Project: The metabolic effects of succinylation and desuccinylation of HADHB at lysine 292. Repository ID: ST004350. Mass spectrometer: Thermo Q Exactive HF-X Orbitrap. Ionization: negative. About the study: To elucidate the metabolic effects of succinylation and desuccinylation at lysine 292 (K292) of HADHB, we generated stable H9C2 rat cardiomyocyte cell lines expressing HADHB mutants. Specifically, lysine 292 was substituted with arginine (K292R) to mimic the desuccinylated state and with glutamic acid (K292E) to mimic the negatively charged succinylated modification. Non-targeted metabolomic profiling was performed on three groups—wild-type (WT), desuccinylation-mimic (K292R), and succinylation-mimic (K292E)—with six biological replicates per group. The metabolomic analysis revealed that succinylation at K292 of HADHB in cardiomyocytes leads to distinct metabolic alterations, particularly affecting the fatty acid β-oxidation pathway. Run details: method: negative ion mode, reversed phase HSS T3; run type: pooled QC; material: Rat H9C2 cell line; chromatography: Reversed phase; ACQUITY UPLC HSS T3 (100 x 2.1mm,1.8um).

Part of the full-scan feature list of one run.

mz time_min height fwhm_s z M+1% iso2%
168.045 3.00 4.6e5 43 - - -
141.055 3.01 1.1e6 42 - - -
109.029 3.01 9.4e5 11 - - -
429.234 3.01 8.5e5 7 - - -
784.145 3.01 6.1e5 14 - - -
227.013 3.01 4.7e5 5 - - -
252.088 3.02 1.5e6 8 - - -
179.070 3.02 5.2e5 9 - - -
576.906 3.02 5.0e5 8 - - -
226.570 3.02 4.4e5 5 - - -
454.146 3.04 6.2e5 6 - - -
136.033 3.04 4.8e5 43 - - -
491.689 3.05 2.4e6 5 2 63 -
984.388 3.05 1.1e6 5 1 55 -
570.277 3.05 7.5e5 6 - - -
210.076 3.05 4.9e5 13 - - -
145.086 3.06 2.7e6 14 - - -
277.155 3.06 8.7e5 5 - - -
509.673 3.06 7.8e5 5 - - -
184.061 3.06 4.8e5 46 - - -
314.979 3.06 4.7e5 47 - - -
163.039 3.07 1.6e6 10 - - -
136.039 3.07 7.4e5 6 - - -
225.007 3.09 3.5e6 11 - - -
278.994 3.09 1.4e6 8 - - -
241.119 3.09 1.2e6 6 - - -
96.962 3.09 7.2e5 27 - - -
148.043 3.09 5.0e5 11 - - -
119.024 3.09 4.8e5 10 - - -
232.974 3.10 2.8e6 99 - - -
612.273 3.10 2.0e6 6 2 63 -
108.044 3.10 5.9e5 20 - - -
167.034 3.10 5.8e5 17 - - -
203.092 3.12 6.8e5 21 - - -
226.007 3.12 5.6e5 13 - - -
138.134 3.12 4.8e5 38 - - -
208.930 3.14 1.1e6 56 - - -
473.259 3.15 1.2e6 6 1 38 -
253.217 3.15 6.1e5 66 - - -
329.047 3.15 5.6e5 8 - - -
449.215 3.15 5.6e5 5 - - -
688.420 3.15 4.9e5 4 - - -
158.081 3.16 2.6e6 16 - - -
313.073 3.16 8.0e5 8 - - -
289.027 3.17 8.5e5 8 - - -
236.095 3.17 7.7e5 4 - - -
760.924 3.17 4.8e5 5 - - -
211.045 3.19 7.3e5 5 - - -
351.027 3.19 6.4e5 8 - - -
197.808 3.20 6.9e5 40 - - -
277.155 3.21 2.6e6 6 1 18 -
238.108 3.21 2.0e6 5 - - -
214.064 3.21 7.8e5 5 - - -
673.372 3.21 7.7e5 5 - - -
689.313 3.21 4.9e5 4 - - -
577.293 3.22 1.1e6 5 2 50 -
215.092 3.22 7.1e5 36 - - -
178.086 3.22 4.6e5 6 - - -
501.178 3.24 8.6e5 5 - - -
139.075 3.24 4.7e5 35 - - -
479.195 3.25 5.5e6 7 1 28 -
333.111 3.25 2.1e6 5 - - -
593.275 3.25 9.3e5 5 - - -
275.103 3.25 8.1e5 5 - - -
282.956 3.25 5.5e5 9 - - -
401.219 3.25 4.7e5 4 - - -
438.667 3.26 5.6e6 7 2 43 -
878.338 3.26 1.0e6 7 1 38 -
250.025 3.26 5.0e5 7 - - -
125.060 3.26 4.5e5 24 - - -
368.147 3.26 4.4e5 11 - - -
118.040 3.28 2.1e6 6 - - -
149.024 3.28 1.1e6 8 - - -
517.286 3.29 1.1e6 6 - - -
488.160 3.29 6.3e5 6 - - -
493.240 3.29 5.5e5 5 - - -
116.042 3.29 4.7e5 50 - - -
282.252 3.29 4.4e5 30 - - -
231.081 3.30 5.2e6 6 1 9 -
197.093 3.30 1.3e6 6 - - -
526.787 3.30 8.0e5 4 - - -
136.862 3.30 6.6e5 87 - - -
181.009 3.30 5.7e5 38 - - -
380.160 3.30 4.5e5 7 - - -
279.232 3.30 4.4e5 17 - - -
410.564 3.31 3.5e6 27 1 15 -
185.081 3.31 2.4e6 45 - - -
213.074 3.31 1.1e6 13 - - -
125.023 3.32 2.2e6 16 - - -
784.145 3.32 9.3e5 17 - - -
243.033 3.32 4.5e5 9 - - -
87.044 3.34 2.2e6 12 - - -
391.570 3.34 1.9e6 9 2 30 -
193.006 3.34 1.5e6 5 - - -
674.348 3.34 5.3e5 3 - - -
269.249 3.35 9.4e5 102 - - -
189.029 3.35 7.1e5 10 - - -
268.117 3.35 6.6e5 5 - - -
286.522 3.35 5.9e5 6 - - -
222.089 3.35 5.8e5 6 - - -
289.086 3.35 5.6e5 13 - - -
125.096 3.35 5.0e5 16 - - -
277.017 3.36 1.6e6 9 - - -
85.065 3.36 6.6e5 11 - - -
242.176 3.36 4.5e5 29 - - -
379.084 3.38 2.3e6 10 1 24 -
573.117 3.38 1.5e6 8 1 26 -
731.414 3.38 6.2e5 3 - - -
339.068 3.38 5.7e5 8 - - -
185.027 3.38 5.0e5 9 - - -
172.097 3.39 2.8e6 8 - - -
468.144 3.39 7.3e5 5 - - -
227.092 3.39 5.0e5 10 - - -
215.959 3.39 4.7e5 7 - - -
213.963 3.40 4.9e6 8 - - -
134.864 3.40 1.6e6 99 - - -
467.205 3.40 9.9e5 7 - - -
431.229 3.40 8.9e5 5 1 33 -
561.313 3.40 7.2e5 5 - - -
338.048 3.40 6.1e5 17 - - -
436.121 3.41 1.6e6 11 1 27 -
759.181 3.41 9.6e5 11 1 56 -
96.976 3.41 7.9e5 17 - - -
121.038 3.41 5.2e5 42 - - -
141.029 3.41 4.7e5 5 - - -
299.005 3.41 4.6e5 24 - - -
240.124 3.43 3.3e6 5 1 14 -
372.087 3.43 2.8e6 5 - - -
394.070 3.43 1.5e6 5 - - -
379.588 3.43 1.0e6 11 - - -
153.018 3.43 7.3e5 11 - - -
354.051 3.43 7.3e5 5 - - -
378.095 3.43 5.4e5 4 - - -
252.103 3.43 5.2e5 4 - - -
202.107 3.44 2.4e6 9 - - -
416.052 3.44 7.7e5 4 - - -
479.194 3.45 5.1e6 5 1 24 -
501.178 3.45 6.7e5 4 - - -
321.095 3.45 6.7e5 4 - - -
418.165 3.45 6.5e5 6 - - -
225.112 3.45 5.0e5 8 - - -
138.055 3.48 7.6e5 12 - - -
201.025 3.48 4.7e5 65 - - -
411.061 3.49 1.5e6 18 - - -
307.080 3.49 1.4e6 8 - - -
99.044 3.49 1.2e6 56 - - -
179.034 3.49 1.1e6 47 - - -
229.054 3.49 1.1e6 8 - - -
346.055 3.49 6.9e5 87 - - -
144.991 3.49 6.2e5 51 - - -
364.186 3.49 5.7e5 7 - - -
301.047 3.49 4.4e5 6 - - -
385.130 3.50 2.2e6 5 1 17 -
439.075 3.50 1.8e6 6 - - -
431.040 3.50 1.6e6 11 - - -
117.034 3.50 1.4e6 11 - - -
726.196 3.50 6.7e5 7 - - -
158.060 3.50 5.8e5 12 - - -
137.071 3.51 2.4e6 10 - - -
106.040 3.51 2.2e6 3 - - -
455.088 3.51 1.8e6 9 1 30 -
462.189 3.51 1.7e6 10 1 26 -
245.048 3.51 1.5e6 12 - - -
274.128 3.51 1.3e6 10 - - -
285.103 3.51 7.3e5 8 - - -
152.001 3.51 7.1e5 40 - - -
433.040 3.51 6.8e5 8 - - -
163.075 3.51 5.9e5 41 - - -
388.081 3.51 5.2e5 8 - - -
454.999 3.51 4.6e5 6 - - -
329.095 3.53 4.8e6 9 1 21 -
409.059 3.53 3.1e6 13 - - -
76.777 3.53 2.1e6 10 - - -
493.041 3.53 1.7e6 8 - - -
76.780 3.53 1.5e6 8 - - -
233.092 3.53 7.1e5 12 - - -
288.127 3.53 6.6e5 5 - - -
451.078 3.53 5.8e5 8 - - -
564.301 3.53 5.7e5 4 - - -
471.061 3.54 3.7e6 9 1 23 -
127.075 3.54 2.0e6 9 - - -
547.793 3.54 9.2e5 3 - - -
706.390 3.54 8.0e5 5 2 84 -
167.037 3.54 5.1e5 11 - - -
199.097 3.55 4.7e6 8 1 10 -
199.169 3.55 1.5e6 134 - - -
775.425 3.55 8.8e5 4 - - -
389.078 3.55 5.8e5 14 - - -
128.053 3.55 5.6e5 8 - - -
77.028 3.55 5.0e5 9 - - -
223.029 3.55 4.7e5 6 - - -
703.207 3.56 3.5e6 7 1 34 -
310.111 3.56 2.2e6 9 - - -
725.190 3.56 2.0e6 8 - - -
387.078 3.56 1.7e6 12 - - -
307.070 3.56 1.6e6 11 - - -
450.080 3.56 1.3e6 10 - - -
164.034 3.56 9.1e5 11 - - -
747.176 3.56 7.2e5 6 - - -
179.070 3.58 1.1e6 8 - - -
255.052 3.58 6.9e5 7 - - -
144.029 3.58 4.5e5 32 - - -
206.082 3.59 1.3e6 7 - - -
307.166 3.59 9.6e5 8 - - -
151.075 3.59 4.5e5 13 - - -
213.123 3.59 4.4e5 4 - - -
145.086 3.60 2.9e6 8 - - -
198.081 3.60 1.5e6 7 - - -
111.080 3.60 8.6e5 12 - - -
441.082 3.60 7.8e5 6 - - -
504.203 3.60 7.5e5 7 - - -
585.754 3.60 4.7e5 3 - - -
642.292 3.61 7.3e5 4 - - -
106.040 3.63 1.3e6 8 - - -
137.059 3.63 4.6e5 7 - - -
154.091 3.64 3.6e6 7 1 11 -
165.054 3.64 3.3e6 7 - - -
270.117 3.64 1.2e6 12 - - -
245.139 3.64 4.8e5 20 - - -
158.938 3.64 4.8e5 16 - - -
236.092 3.65 2.3e6 7 - - -
136.099 3.65 5.2e5 23 - - -
653.373 3.65 5.1e5 5 - - -
253.074 3.65 4.5e5 14 - - -
434.160 3.66 4.5e6 5 1 21 -
241.216 3.66 1.6e6 167 - - -
192.958 3.66 7.0e5 41 - - -
412.063 3.66 6.2e5 6 - - -
278.994 3.66 5.7e5 5 - - -
236.970 3.66 5.0e5 25 - - -
456.142 3.66 4.6e5 4 - - -
147.044 3.66 4.4e5 5 - - -
135.044 3.68 5.4e6 8 1 9 -
120.045 3.68 3.9e6 5 - - -
225.007 3.68 3.0e6 5 - - -
317.117 3.68 1.1e6 6 - - -
195.064 3.68 8.8e5 12 - - -
229.108 3.68 5.8e5 12 - - -
562.758 3.68 5.0e5 5 - - -
226.007 3.68 5.0e5 5 - - -
744.847 3.68 4.5e5 3 - - -
479.160 3.69 8.7e5 10 - - -
372.156 3.69 4.9e5 8 - - -
169.050 3.69 4.5e5 28 - - -
88.039 3.70 6.0e6 5 - - -
241.107 3.70 1.1e6 9 - - -
153.030 3.70 6.4e5 8 - - -
394.111 3.70 5.7e5 5 - - -
501.179 3.71 1.6e6 5 1 28 -
198.975 3.71 5.7e5 33 - - -
96.962 3.71 5.0e5 7 - - -
136.016 3.73 3.0e6 5 - - -
892.350 3.73 9.1e5 5 1 47 -
500.116 3.73 5.3e5 13 - - -
445.674 3.74 1.4e6 7 2 39 -
136.039 3.74 8.9e5 8 - - -
127.000 3.74 4.4e5 26 - - -
187.006 3.75 5.3e6 9 1 9 -
207.011 3.75 2.7e6 11 1 12 -
476.168 3.75 1.1e6 9 - - -
119.049 3.75 5.3e5 13 - - -
228.069 3.76 1.0e6 8 - - -
148.979 3.76 4.9e5 8 - - -
438.135 3.78 2.1e6 7 1 27 -
202.090 3.79 2.2e6 5 1 18 -
155.001 3.79 1.7e6 79 - - -
631.270 3.79 6.6e5 6 - - -
115.003 3.79 6.5e5 95 - - -
197.807 3.79 4.7e5 21 - - -
513.156 3.80 1.8e6 8 1 33 -
255.009 3.80 9.5e5 8 - - -
146.024 3.80 8.9e5 13 - - -
141.029 3.80 4.5e5 34 - - -
184.886 3.80 4.4e5 32 - - -
204.066 3.81 1.5e6 5 - - -
367.172 3.81 5.1e5 5 - - -
181.050 3.81 5.1e5 17 - - -
385.665 3.81 4.5e5 5 - - -
93.034 3.83 3.4e6 10 - - -
177.055 3.83 1.3e6 5 - - -
215.128 3.83 5.9e5 19 - - -
688.604 3.84 8.2e5 6 3 134 -
538.149 3.84 5.6e5 5 - - -
155.045 3.84 4.5e5 9 - - -
424.154 3.85 6.8e5 5 - - -
96.963 3.85 5.3e5 6 - - -
338.048 3.85 4.8e5 31 - - -
217.002 3.87 2.6e6 89 - - -
288.127 3.87 1.9e6 5 1 22 -
211.096 3.87 1.2e6 11 - - -
193.086 3.87 7.8e5 10 - - -
123.008 3.87 6.1e5 20 - - -
84.008 3.87 5.8e5 14 - - -
337.082 3.87 4.5e5 6 - - -
149.009 3.88 4.7e5 5 - - -
210.929 3.88 4.7e5 27 - - -
123.044 3.89 1.4e6 7 - - -
200.128 3.89 1.1e6 5 - - -
408.123 3.89 9.9e5 11 - - -
261.135 3.89 8.4e5 5 - - -
197.081 3.89 7.3e5 23 - - -
388.153 3.89 4.5e5 8 - - -
131.071 3.90 4.0e6 8 - - -
294.480 3.91 6.4e5 46 - - -
258.170 3.91 6.4e5 5 - - -
201.113 3.93 1.0e6 15 - - -
250.144 3.93 9.3e5 89 - - -
217.107 3.93 8.5e5 14 - - -
324.092 3.93 7.4e5 9 - - -
261.961 3.93 5.6e5 20 - - -
343.087 3.94 5.5e6 7 1 17 34
405.088 3.94 3.9e6 6 1 18 -
427.071 3.94 1.7e6 7 - - -
494.164 3.94 1.2e6 4 - - -
239.091 3.94 1.1e6 10 - - -
310.110 3.94 6.9e5 11 - - -
370.107 3.94 5.8e5 4 - - -
176.092 3.94 4.8e5 32 - - -
389.116 3.95 2.7e6 7 1 24 -
365.071 3.95 2.5e6 7 1 24 48
473.005 3.95 1.9e6 10 1 24 -
233.092 3.95 1.6e6 6 - - -
83.024 3.95 1.4e6 3 - - -
530.125 3.95 1.1e6 8 - - -
134.024 3.95 5.8e5 7 - - -
471.118 3.95 5.1e5 5 - - -
160.892 3.95 5.0e5 30 - - -
158.126 3.95 4.9e5 13 - - -
354.079 3.95 4.7e5 7 - - -
375.031 3.97 4.0e6 10 1 23 -
237.076 3.97 1.8e6 7 - - -
106.040 3.97 1.5e6 10 - - -
432.180 3.97 1.4e6 8 - - -
88.261 3.97 1.3e6 10 - - -
451.024 3.97 1.2e6 10 - - -
266.087 3.97 8.1e5 12 - - -
88.264 3.97 7.4e5 10 - - -
225.007 3.97 7.3e5 8 - - -
183.065 3.97 6.3e5 13 - - -
138.026 3.97 5.4e5 7 - - -
470.159 3.98 9.5e5 8 - - -
231.124 3.98 7.2e5 8 - - -
871.932 3.98 7.0e5 6 2 96 -
518.216 3.98 5.8e5 7 - - -
175.097 3.98 4.5e5 10 - - -
411.006 3.99 2.7e6 9 1 27 53
435.050 3.99 1.1e6 9 - - -
179.070 3.99 1.0e6 8 - - -
129.091 3.99 9.7e5 56 - - -
188.107 3.99 7.6e5 9 - - -
108.044 3.99 5.4e5 32 - - -
172.142 4.00 9.2e5 73 - - -
667.317 4.00 8.7e5 4 - - -
181.009 4.00 6.1e5 34 - - -
158.938 4.00 4.5e5 6 - - -
313.094 4.01 3.0e6 5 1 18 -
119.038 4.01 7.0e5 6 - - -
112.998 4.01 6.2e5 87 - - -
457.032 4.01 5.7e5 7 - - -
542.125 4.01 5.4e5 3 - - -
118.029 4.01 5.1e5 6 - - -
227.128 4.01 4.6e5 4 - - -
299.005 4.01 4.5e5 25 - - -
333.111 4.03 1.8e6 10 - - -
303.138 4.03 1.2e6 5 - - -
116.042 4.03 5.0e5 32 - - -
79.956 4.03 4.4e5 8 - - -
297.135 4.04 4.7e6 7 1 16 -
357.153 4.04 2.3e6 7 1 16 -
335.108 4.04 5.9e5 7 - - -
628.343 4.04 4.9e5 5 - - -
173.117 4.05 9.1e5 11 - - -
155.107 4.05 7.4e5 10 - - -
153.091 4.05 4.5e5 4 - - -
880.875 4.06 5.5e6 5 2 77 -
189.113 4.06 1.6e6 8 - - -
315.174 4.06 1.1e6 5 - - -
97.065 4.06 7.1e5 14 - - -
892.365 4.06 6.9e5 4 - - -
209.047 4.06 5.7e5 7 - - -
297.000 4.08 1.7e6 7 - - -
193.050 4.08 8.3e5 8 - - -
360.992 4.09 1.6e6 5 - - -
382.976 4.09 1.6e6 5 - - -
250.995 4.09 1.2e6 5 - - -
225.112 4.09 6.5e5 20 - - -
213.113 4.09 6.2e5 17 - - -
266.989 4.10 6.2e6 6 1 14 9
376.966 4.10 5.5e6 7 - - -
292.959 4.10 5.4e6 7 1 12 42
317.002 4.10 5.2e6 5 1 15 -
300.971 4.10 4.1e6 5 - - -
248.979 4.10 3.7e6 6 - - -
233.991 4.10 3.2e6 6 - - -
314.967 4.10 3.2e6 7 - - -
558.986 4.10 2.9e6 5 - - -
90.034 4.10 1.8e6 7 - - -
492.990 4.10 1.7e6 3 - - -
316.962 4.10 1.6e6 7 - - -
219.023 4.10 1.4e6 5 - - -
